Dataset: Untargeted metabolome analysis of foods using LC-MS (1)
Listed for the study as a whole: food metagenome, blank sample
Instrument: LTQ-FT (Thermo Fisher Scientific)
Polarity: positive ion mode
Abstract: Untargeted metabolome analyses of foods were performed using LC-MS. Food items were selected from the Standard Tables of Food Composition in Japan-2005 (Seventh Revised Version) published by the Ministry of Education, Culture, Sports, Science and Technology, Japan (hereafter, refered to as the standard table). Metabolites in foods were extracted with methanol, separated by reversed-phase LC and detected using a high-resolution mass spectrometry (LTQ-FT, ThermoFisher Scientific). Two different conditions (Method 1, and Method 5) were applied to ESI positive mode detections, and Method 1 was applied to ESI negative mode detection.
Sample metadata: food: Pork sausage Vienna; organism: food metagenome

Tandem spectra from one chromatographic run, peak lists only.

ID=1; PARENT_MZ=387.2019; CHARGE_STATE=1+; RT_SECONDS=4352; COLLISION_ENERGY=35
#ProductMz,intensity
114.0080,6
232.9669,3
262.9872,10
265.1089,4
274.1556,100
280.9781,12
369.2540,7
//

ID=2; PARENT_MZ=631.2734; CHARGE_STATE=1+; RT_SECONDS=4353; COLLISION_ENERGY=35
#ProductMz,intensity
311.1991,5
434.2011,5
477.8599,4
480.0488,9
518.6230,6
528.4467,4
553.3676,6
557.6149,4
569.4333,5
581.2355,26
595.3618,6
597.3864,5
598.4812,15
599.3790,17
603.4396,10
613.1680,100
614.0698,8
618.8398,11
//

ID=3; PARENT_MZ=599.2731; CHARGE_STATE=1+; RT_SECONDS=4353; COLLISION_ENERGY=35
#ProductMz,intensity
386.3550,4
462.2330,5
514.2908,100
515.3669,59
581.4377,8
582.3787,7
583.4854,4
//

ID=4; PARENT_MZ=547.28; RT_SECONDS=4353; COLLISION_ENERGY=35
#ProductMz,intensity
333.0974,24
381.0792,18
461.2641,42
484.5571,36
501.2230,23
514.2406,100
522.1129,10
525.2303,21
529.5309,30
530.4800,9
533.1425,21
//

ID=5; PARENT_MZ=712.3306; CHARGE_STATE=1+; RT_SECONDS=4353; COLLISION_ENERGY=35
#ProductMz,intensity
599.3109,100
691.3688,5
693.4227,4
//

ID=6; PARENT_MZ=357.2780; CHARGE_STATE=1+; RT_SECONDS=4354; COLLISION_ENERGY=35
#ProductMz,intensity
135.0934,9
147.0077,8
161.0286,15
175.0471,10
201.1134,9
203.1596,13
207.2488,15
215.1341,19
221.1785,32
235.1027,15
243.2387,19
247.1921,19
257.1803,10
261.2247,11
275.2369,33
301.2212,13
321.3666,20
339.2356,100
//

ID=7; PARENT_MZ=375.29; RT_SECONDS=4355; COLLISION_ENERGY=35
#ProductMz,intensity
220.0867,6
220.8842,20
223.1040,4
251.2226,10
272.1750,5
274.0679,8
275.2265,7
277.3205,7
305.2700,7
315.1177,8
339.1762,32
340.3097,4
341.3100,6
347.2512,8
357.3687,100
360.0584,13
361.1377,5
366.1519,4
//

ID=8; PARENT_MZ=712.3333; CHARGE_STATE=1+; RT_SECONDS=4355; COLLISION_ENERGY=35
#ProductMz,intensity
514.1219,8
599.2569,100
//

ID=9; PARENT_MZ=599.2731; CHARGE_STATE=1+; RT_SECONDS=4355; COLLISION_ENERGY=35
#ProductMz,intensity
462.3079,9
463.2871,3
514.2385,100
515.1853,70
581.3377,7
582.2920,9
583.3914,3
//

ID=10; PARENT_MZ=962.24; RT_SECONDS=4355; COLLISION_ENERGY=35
#ProductMz,intensity
605.3006,18
818.9069,12
861.1331,12
869.4392,7
876.6550,16
897.4072,100
918.8884,8
943.1484,10
943.7590,54
//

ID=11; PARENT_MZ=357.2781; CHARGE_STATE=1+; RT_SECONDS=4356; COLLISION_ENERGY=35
#ProductMz,intensity
163.0679,11
175.2003,8
176.9874,8
181.1108,10
199.1147,12
201.2414,8
203.2536,32
207.1265,9
215.1396,12
217.0026,7
221.1172,20
235.1481,9
243.1172,20
249.1095,5
275.2641,32
297.1966,7
321.3464,28
339.3921,100
//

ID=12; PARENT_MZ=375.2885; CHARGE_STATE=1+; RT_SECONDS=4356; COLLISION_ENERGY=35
#ProductMz,intensity
193.2149,9
221.0685,11
223.1152,4
303.3311,4
329.2825,15
333.0283,3
339.2240,21
340.1852,12
343.1935,6
347.1702,5
354.1284,4
357.1707,100
358.2359,6
360.0241,5
361.2240,6
365.6620,10
//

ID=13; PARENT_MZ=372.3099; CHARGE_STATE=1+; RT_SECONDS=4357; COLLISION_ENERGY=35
#ProductMz,intensity
211.1316,19
309.3439,5
313.2137,100
341.2890,4
354.3183,8
//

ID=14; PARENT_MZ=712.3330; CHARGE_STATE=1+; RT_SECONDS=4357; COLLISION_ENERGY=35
#ProductMz,intensity
514.1225,10
515.0859,4
517.9626,3
599.2287,100
640.1558,4
651.3630,3
689.3604,3
693.7316,6
//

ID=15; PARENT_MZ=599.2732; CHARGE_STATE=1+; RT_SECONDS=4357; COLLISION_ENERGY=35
#ProductMz,intensity
386.4233,5
462.4307,6
514.1879,100
515.2321,75
581.3005,11
582.3589,6
583.4254,3
584.4218,3
//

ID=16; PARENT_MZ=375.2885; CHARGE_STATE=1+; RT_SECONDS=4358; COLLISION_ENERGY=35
#ProductMz,intensity
251.2408,3
312.2184,4
339.2542,26
343.1587,4
348.9685,4
356.7354,17
357.3671,100
//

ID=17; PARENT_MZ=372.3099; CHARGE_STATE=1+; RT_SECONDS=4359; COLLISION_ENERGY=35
#ProductMz,intensity
211.1400,21
218.0832,5
283.7930,4
313.1791,100
327.1829,4
334.3994,3
340.2323,11
344.3110,5
354.2415,17
355.1493,5
//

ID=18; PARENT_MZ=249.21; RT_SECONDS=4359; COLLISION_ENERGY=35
#ProductMz,intensity
114.8839,33
117.0431,6
172.9918,100
189.0086,13
190.9811,5
216.9789,11
221.1813,3
231.1285,17
//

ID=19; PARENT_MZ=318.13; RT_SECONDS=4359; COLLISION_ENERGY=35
#ProductMz,intensity
111.9702,16
167.9975,25
187.0591,10
196.0834,100
204.9810,82
272.1837,6
300.1175,84
//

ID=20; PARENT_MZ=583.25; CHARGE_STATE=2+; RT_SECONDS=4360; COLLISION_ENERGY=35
#ProductMz,intensity
251.2017,3
283.2184,12
343.1878,100
344.1581,11
402.2360,7
415.3154,4
523.4196,3
555.4301,7
565.3764,21
566.3635,37
567.6174,8
568.3546,19
//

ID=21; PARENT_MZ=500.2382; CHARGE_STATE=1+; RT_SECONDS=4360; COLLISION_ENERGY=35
#ProductMz,intensity
179.0830,17
184.0179,17
283.1071,20
283.8442,18
335.3004,28
350.3070,22
368.2465,18
372.9393,20
387.1862,54
430.4821,21
444.3661,22
454.0882,78
457.3035,16
461.8696,55
481.4738,76
482.2935,100
483.2582,96
492.6812,16
//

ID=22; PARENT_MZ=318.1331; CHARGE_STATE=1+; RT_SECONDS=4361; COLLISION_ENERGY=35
#ProductMz,intensity
112.0112,22
168.0499,17
187.0430,5
196.1089,100
204.9941,69
233.1331,4
272.1306,7
300.0778,71
//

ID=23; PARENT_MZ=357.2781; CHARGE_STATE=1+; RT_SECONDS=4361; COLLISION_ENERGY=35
#ProductMz,intensity
134.9434,14
161.1520,14
175.0925,13
189.2325,23
201.1271,14
203.2075,16
207.1265,14
215.2236,19
221.1101,30
222.2468,22
243.1848,41
247.1844,24
248.0950,15
275.1321,34
276.2844,33
322.2645,23
330.2747,13
340.3388,100
//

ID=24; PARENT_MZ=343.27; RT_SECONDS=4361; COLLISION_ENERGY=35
#ProductMz,intensity
297.1104,11
307.2223,4
325.3146,100
//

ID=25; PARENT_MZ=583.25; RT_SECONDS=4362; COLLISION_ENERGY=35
#ProductMz,intensity
251.1309,4
283.1548,9
343.1780,100
344.2690,6
402.3010,10
415.3610,5
523.3307,4
555.2975,6
565.3153,20
566.3591,31
567.4020,5
568.3047,20
569.3028,4
//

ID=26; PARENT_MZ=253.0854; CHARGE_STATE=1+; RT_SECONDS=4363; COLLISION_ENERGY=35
#ProductMz,intensity
129.0081,9
151.0617,100
175.0948,11
177.1924,11
185.0978,21
186.1004,7
191.1771,4
195.1128,6
197.0158,11
217.1297,17
221.0778,8
225.0284,9
232.1354,25
235.1741,91
238.2270,3
239.0394,4
251.2389,8
//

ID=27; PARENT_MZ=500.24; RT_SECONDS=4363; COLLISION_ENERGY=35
#ProductMz,intensity
188.1343,16
263.2294,8
284.9996,44
306.9967,19
309.2795,20
311.0197,22
352.2996,9
413.2503,5
426.0247,62
454.3138,100
455.0882,25
463.8438,24
468.7528,39
472.5697,23
482.4419,47
485.2258,20
//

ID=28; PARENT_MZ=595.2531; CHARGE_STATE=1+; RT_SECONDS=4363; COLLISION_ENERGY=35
#ProductMz,intensity
414.2634,7
567.3621,100
568.4037,5
577.2389,15
//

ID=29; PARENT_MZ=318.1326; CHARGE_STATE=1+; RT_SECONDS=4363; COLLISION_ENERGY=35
#ProductMz,intensity
111.8796,18
168.0612,17
187.0211,9
195.9963,100
204.9867,59
272.1213,8
300.1407,69
//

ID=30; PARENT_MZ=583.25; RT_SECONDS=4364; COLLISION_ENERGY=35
#ProductMz,intensity
251.2166,6
283.1609,8
343.2018,100
344.1810,7
402.3077,9
415.3084,5
523.3071,3
539.4327,4
555.2535,6
565.4051,18
566.3453,31
568.2370,21
//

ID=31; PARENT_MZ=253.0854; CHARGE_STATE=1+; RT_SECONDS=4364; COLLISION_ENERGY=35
#ProductMz,intensity
127.0953,8
151.0443,100
152.0759,13
165.1830,5
177.1585,3
179.1031,6
183.1753,5
185.0029,12
195.2232,6
197.1604,6
207.0462,9
220.0055,4
225.1399,10
234.9938,48
237.9807,15
250.8951,5
//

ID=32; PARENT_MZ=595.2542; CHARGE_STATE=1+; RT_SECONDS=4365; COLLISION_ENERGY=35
#ProductMz,intensity
414.3180,7
567.3808,100
568.4254,6
577.3692,11
//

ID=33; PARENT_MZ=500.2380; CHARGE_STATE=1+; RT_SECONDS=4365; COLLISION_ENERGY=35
#ProductMz,intensity
276.1960,18
323.0749,11
326.1571,12
330.1086,12
359.3108,16
385.3896,11
386.4375,11
387.2688,28
407.2936,14
411.0717,30
426.2822,11
433.3708,15
441.2131,16
464.4113,24
472.3210,20
482.2106,100
483.1547,51
490.6796,17
//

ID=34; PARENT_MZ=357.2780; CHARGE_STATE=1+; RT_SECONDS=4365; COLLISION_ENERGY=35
#ProductMz,intensity
149.1178,16
176.2030,14
189.0492,19
190.1412,13
203.1924,17
207.0969,23
221.1202,32
222.0531,35
229.0389,14
230.2360,15
243.2509,20
257.3126,15
261.2425,16
275.1935,50
276.2974,30
321.2468,20
339.3509,29
340.3021,100
//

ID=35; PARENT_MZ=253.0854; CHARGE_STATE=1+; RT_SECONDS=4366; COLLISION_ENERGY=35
#ProductMz,intensity
122.8887,5
128.8428,9
151.0218,100
153.9659,3
157.1660,4
159.0114,4
167.2022,7
176.9181,7
179.1906,9
181.9720,4
197.0172,9
210.0737,8
226.1095,4
235.2313,57
238.0676,19
239.0746,7
//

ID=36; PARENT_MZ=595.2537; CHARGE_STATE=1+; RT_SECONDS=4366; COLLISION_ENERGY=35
#ProductMz,intensity
414.2490,4
567.3631,100
568.5558,5
577.4119,11
//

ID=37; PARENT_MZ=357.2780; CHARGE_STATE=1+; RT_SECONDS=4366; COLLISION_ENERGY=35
#ProductMz,intensity
161.0331,24
188.9926,20
190.1846,22
207.1930,13
221.1669,23
222.2261,26
235.1827,17
236.1641,23
244.1878,18
248.1705,20
258.1295,29
261.2658,19
275.2712,62
276.2998,66
294.2489,13
321.2771,18
322.3641,18
340.3476,100
//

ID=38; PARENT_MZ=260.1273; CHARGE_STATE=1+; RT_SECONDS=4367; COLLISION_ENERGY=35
#ProductMz,intensity
174.9594,100
//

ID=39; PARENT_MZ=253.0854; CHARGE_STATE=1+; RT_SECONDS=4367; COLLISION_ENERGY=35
#ProductMz,intensity
123.0669,5
129.0243,12
150.9718,100
151.9637,26
152.9188,5
168.0366,4
183.1438,8
185.1118,5
195.8443,7
196.9058,4
211.2678,4
217.2677,5
218.1342,4
225.0519,12
226.1463,5
236.0942,5
238.2229,31
239.2014,8
//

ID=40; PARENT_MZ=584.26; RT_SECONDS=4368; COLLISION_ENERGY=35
#ProductMz,intensity
251.2421,5
283.1658,9
284.1861,3
297.2285,3
343.1901,100
344.2705,21
402.2605,11
403.3256,4
415.3531,4
417.3058,4
523.3726,4
539.3378,4
555.4415,7
565.3959,19
566.3462,38
567.4498,18
568.3228,20
569.3115,8
//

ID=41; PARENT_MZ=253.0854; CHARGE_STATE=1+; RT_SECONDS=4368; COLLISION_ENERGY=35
#ProductMz,intensity
129.0160,11
150.9331,100
151.9927,28
166.9392,4
179.0666,4
197.1049,8
217.9779,4
225.1696,15
226.1407,9
236.1680,9
238.0494,18
239.1744,13
//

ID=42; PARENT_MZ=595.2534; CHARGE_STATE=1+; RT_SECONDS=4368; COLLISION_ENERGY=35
#ProductMz,intensity
414.3268,7
567.3954,100
568.3780,45
577.4114,11
578.3793,5
//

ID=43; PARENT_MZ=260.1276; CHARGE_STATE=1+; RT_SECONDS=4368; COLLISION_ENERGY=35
#ProductMz,intensity
175.0535,100
//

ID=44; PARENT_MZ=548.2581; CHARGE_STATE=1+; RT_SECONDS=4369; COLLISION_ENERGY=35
#ProductMz,intensity
272.2001,52
280.1879,14
334.3740,39
367.1788,9
385.0405,18
394.1260,15
395.0940,8
430.2257,7
450.5311,9
489.2379,13
501.4523,20
504.5010,13
513.1392,41
516.1862,35
517.4109,13
520.2240,9
530.2390,100
538.9933,27
//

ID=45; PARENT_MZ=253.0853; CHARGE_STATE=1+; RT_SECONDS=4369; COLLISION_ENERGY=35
#ProductMz,intensity
129.0094,7
151.0499,100
152.0122,19
167.0190,3
197.0407,5
225.1529,6
226.0596,3
238.1386,14
239.0670,6
251.2898,4
//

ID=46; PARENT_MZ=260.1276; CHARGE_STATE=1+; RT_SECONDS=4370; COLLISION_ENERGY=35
#ProductMz,intensity
174.9639,100
//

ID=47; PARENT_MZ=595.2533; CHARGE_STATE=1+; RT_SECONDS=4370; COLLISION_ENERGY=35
#ProductMz,intensity
414.2898,6
567.3975,100
568.3629,43
577.3417,13
578.3676,6
//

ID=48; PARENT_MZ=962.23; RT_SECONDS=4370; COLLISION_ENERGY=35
#ProductMz,intensity
629.2018,21
633.0965,50
729.7104,8
734.4421,40
782.0266,12
826.0052,29
845.4824,20
868.8958,20
893.0464,57
911.1958,62
913.7920,7
925.2817,28
939.6342,100
//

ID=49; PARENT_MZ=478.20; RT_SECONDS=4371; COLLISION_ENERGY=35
#ProductMz,intensity
297.1613,16
434.3749,4
450.3034,32
460.2825,100
461.2592,3
//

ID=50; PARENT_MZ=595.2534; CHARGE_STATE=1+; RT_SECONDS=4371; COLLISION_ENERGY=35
#ProductMz,intensity
414.2905,6
567.4144,100
568.3738,42
577.3361,12
578.3267,7
//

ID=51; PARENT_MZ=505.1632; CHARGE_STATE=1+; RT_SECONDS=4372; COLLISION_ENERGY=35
#ProductMz,intensity
189.8455,8
253.1078,100
348.3997,3
380.9997,3
389.4396,3
391.7635,5
441.4297,3
458.9136,5
469.3278,6
486.4537,18
487.3612,12
//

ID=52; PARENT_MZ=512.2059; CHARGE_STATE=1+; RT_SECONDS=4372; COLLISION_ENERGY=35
#ProductMz,intensity
253.0402,14
260.1918,100
262.2691,5
333.2630,4
381.3322,3
391.4365,4
400.1438,6
403.4865,3
448.5105,4
452.6567,3
465.2325,5
469.3492,7
471.0466,7
480.2221,4
493.3628,9
494.2278,29
502.6918,4
503.3207,8
//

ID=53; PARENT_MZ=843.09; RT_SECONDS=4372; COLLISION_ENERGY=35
#ProductMz,intensity
385.4580,23
498.3043,22
527.9913,40
595.7820,21
610.4665,19
638.3797,15
641.4367,52
683.2961,28
698.1076,24
712.3556,31
755.4573,22
768.1633,26
782.7918,24
796.5914,21
798.6406,12
800.1742,16
824.3897,11
825.3064,100
//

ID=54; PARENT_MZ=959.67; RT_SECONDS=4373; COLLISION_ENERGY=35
#ProductMz,intensity
493.4978,10
709.0674,33
753.2571,100
757.4859,44
843.5178,78
861.2592,37
887.8323,63
923.9771,38
927.2444,26
//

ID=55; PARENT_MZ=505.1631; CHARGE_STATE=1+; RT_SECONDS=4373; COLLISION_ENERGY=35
#ProductMz,intensity
253.1578,100
309.2435,4
341.0884,4
391.1800,5
445.2274,8
448.3535,3
455.1754,3
459.2632,10
469.2859,4
470.4887,3
486.1397,18
487.2426,18
490.1109,4
//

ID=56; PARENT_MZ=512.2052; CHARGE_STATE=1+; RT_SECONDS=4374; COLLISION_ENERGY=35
#ProductMz,intensity
175.0016,20
253.1178,18
260.2051,100
327.1806,6
400.0370,9
437.3459,6
442.2589,7
465.7876,4
469.9590,18
476.2333,11
479.1595,3
485.3101,6
493.8777,12
495.2391,13
//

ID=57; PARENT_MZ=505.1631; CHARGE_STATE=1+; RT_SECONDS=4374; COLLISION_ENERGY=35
#ProductMz,intensity
253.0825,100
254.1597,84
270.2047,16
286.2769,7
307.1355,12
309.7646,8
358.3247,9
375.2024,17
381.1422,13
391.0440,8
400.4012,19
416.2168,13
447.1209,11
460.1034,9
487.2857,34
488.2091,15
490.5260,23
496.9714,24
//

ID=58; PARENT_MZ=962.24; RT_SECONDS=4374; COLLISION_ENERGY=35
#ProductMz,intensity
463.2437,62
571.4011,53
703.2393,43
825.5538,74
847.2110,31
879.0983,23
916.0922,30
923.5068,21
933.0486,100
943.8074,75
//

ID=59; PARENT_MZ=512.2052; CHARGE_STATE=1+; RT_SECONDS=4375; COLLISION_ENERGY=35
#ProductMz,intensity
183.0129,8
260.1644,100
261.1654,79
285.2366,15
285.8558,16
359.1349,11
382.8455,32
400.0648,65
425.2416,8
436.4561,23
443.4646,16
448.8958,16
453.4875,15
459.9784,15
477.5333,19
481.2216,19
495.3682,40
496.1570,18
//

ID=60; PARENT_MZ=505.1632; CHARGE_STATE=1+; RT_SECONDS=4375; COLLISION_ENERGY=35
#ProductMz,intensity
253.1558,100
469.2213,3
486.1711,6
487.2616,7
//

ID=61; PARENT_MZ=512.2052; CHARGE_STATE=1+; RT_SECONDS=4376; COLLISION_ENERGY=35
#ProductMz,intensity
174.9820,3
253.1469,16
260.1659,100
377.4532,6
493.4980,4
494.5410,9
//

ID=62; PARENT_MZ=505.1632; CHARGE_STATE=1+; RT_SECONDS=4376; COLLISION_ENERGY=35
#ProductMz,intensity
233.2774,4
253.1988,75
254.1457,100
269.3391,9
279.1891,5
392.1642,4
393.3526,21
413.1473,5
433.2184,11
442.2279,8
446.6824,5
455.9603,6
460.4226,15
474.1429,5
488.3448,38
489.3734,10
491.1689,5
497.0875,22
//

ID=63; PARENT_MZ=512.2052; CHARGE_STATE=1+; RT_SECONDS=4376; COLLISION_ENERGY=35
#ProductMz,intensity
184.0357,12
252.9572,7
254.1360,28
260.1344,10
261.2264,58
304.9617,20
367.1280,10
400.4117,100
427.1519,12
428.3438,17
429.6751,17
444.1725,19
477.5472,8
481.3337,15
484.9892,7
494.3835,12
495.4316,77
496.2403,14
//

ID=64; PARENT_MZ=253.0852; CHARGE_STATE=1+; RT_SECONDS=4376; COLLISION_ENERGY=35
#ProductMz,intensity
129.0159,7
130.0733,7
150.9883,90
151.9552,100
153.0470,17
155.1691,3
165.9863,3
170.1266,4
179.1549,5
186.1038,5
198.1336,18
226.1995,9
227.0824,5
237.1335,9
238.0241,4
239.1091,54
240.0665,12
//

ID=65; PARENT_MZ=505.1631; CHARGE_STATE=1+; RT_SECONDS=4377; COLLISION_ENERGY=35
#ProductMz,intensity
253.1211,88
254.0880,100
277.0430,4
290.9929,6
295.2431,4
344.1187,5
375.3098,10
414.1648,4
420.1684,8
432.2983,19
460.1428,8
468.8557,7
479.3111,7
486.0355,7
487.2173,7
488.3366,63
492.6812,6
497.2528,5
//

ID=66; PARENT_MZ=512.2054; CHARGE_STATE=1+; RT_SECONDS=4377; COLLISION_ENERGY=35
#ProductMz,intensity
253.9500,27
260.1608,100
261.0156,86
339.9644,20
364.0930,20
377.3156,27
383.2401,34
390.3472,23
400.1855,89
427.3059,26
450.5380,34
453.5187,20
476.3219,27
486.3180,20
495.2612,60
499.1711,26
503.9804,73
504.7145,36
//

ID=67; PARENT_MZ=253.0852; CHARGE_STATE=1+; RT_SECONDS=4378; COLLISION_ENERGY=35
#ProductMz,intensity
129.0200,22
129.9521,15
150.9818,100
152.0107,100
153.0500,27
158.1692,7
168.0898,3
179.0375,4
180.1146,3
186.1212,3
197.1374,9
198.0812,9
209.1248,4
210.9121,7
226.1059,33
227.1518,5
239.0171,29
240.1447,28
//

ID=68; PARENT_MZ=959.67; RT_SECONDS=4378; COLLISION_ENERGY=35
#ProductMz,intensity
326.3630,9
433.4589,18
583.5583,100
599.4643,17
706.6287,57
707.4406,25
769.0630,12
813.7879,51
820.0779,16
824.8987,9
887.2806,37
887.9580,38
899.6539,11
921.3783,46
923.4184,22
927.2932,40
941.7112,80
943.9698,8
//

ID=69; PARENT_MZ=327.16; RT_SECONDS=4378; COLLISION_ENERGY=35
#ProductMz,intensity
137.0457,25
151.0226,53
164.9909,9
171.0668,7
203.0938,100
251.0444,3
253.1677,3
266.8857,3
270.2938,3
295.2223,4
309.2209,54
310.3002,8
//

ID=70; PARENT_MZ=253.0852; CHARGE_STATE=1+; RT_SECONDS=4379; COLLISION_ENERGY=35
#ProductMz,intensity
129.0475,8
130.0263,8
150.9858,82
152.0206,100
153.0302,25
167.0421,4
168.1169,4
170.1349,4
179.9679,5
185.2207,5
186.1373,4
194.2378,4
198.2473,9
199.2458,4
226.2150,15
227.1936,8
239.0096,33
240.1974,6
//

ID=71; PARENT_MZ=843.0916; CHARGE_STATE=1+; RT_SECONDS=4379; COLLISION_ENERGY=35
#ProductMz,intensity
515.0786,30
528.6810,29
572.5110,23
590.0828,29
591.5338,22
627.3281,59
643.0572,22
650.6091,53
659.5223,17
678.3231,19
731.5551,15
745.4020,47
777.1518,100
797.3086,18
806.8259,19
815.0923,14
825.1175,49
837.1461,15
//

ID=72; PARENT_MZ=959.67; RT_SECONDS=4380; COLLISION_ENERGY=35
#ProductMz,intensity
541.5651,22
549.4065,5
634.3575,38
636.7199,26
701.4365,16
706.6921,55
717.6391,40
769.3458,18
791.2411,20
828.3758,20
895.1180,24
902.3873,100
909.2070,28
917.7656,9
927.7806,12
940.9556,9
//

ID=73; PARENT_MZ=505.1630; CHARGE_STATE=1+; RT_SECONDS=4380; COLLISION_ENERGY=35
#ProductMz,intensity
253.1941,41
254.1399,79
255.1558,62
292.3058,23
361.3991,35
394.2997,33
401.7863,18
403.2706,27
429.3724,23
444.3311,16
445.4745,18
447.3398,30
457.0576,17
460.3310,37
471.4488,21
480.0313,16
489.1037,100
490.0842,60
//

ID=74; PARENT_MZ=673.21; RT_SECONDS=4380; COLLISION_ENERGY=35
#ProductMz,intensity
265.9449,18
314.3167,27
355.8509,27
401.2617,21
409.1575,32
421.0823,31
483.5689,26
499.3287,21
522.2836,65
546.6572,84
565.5273,100
570.3089,39
603.7018,25
627.4035,29
629.1131,56
637.0620,73
641.4330,57
654.9261,27
//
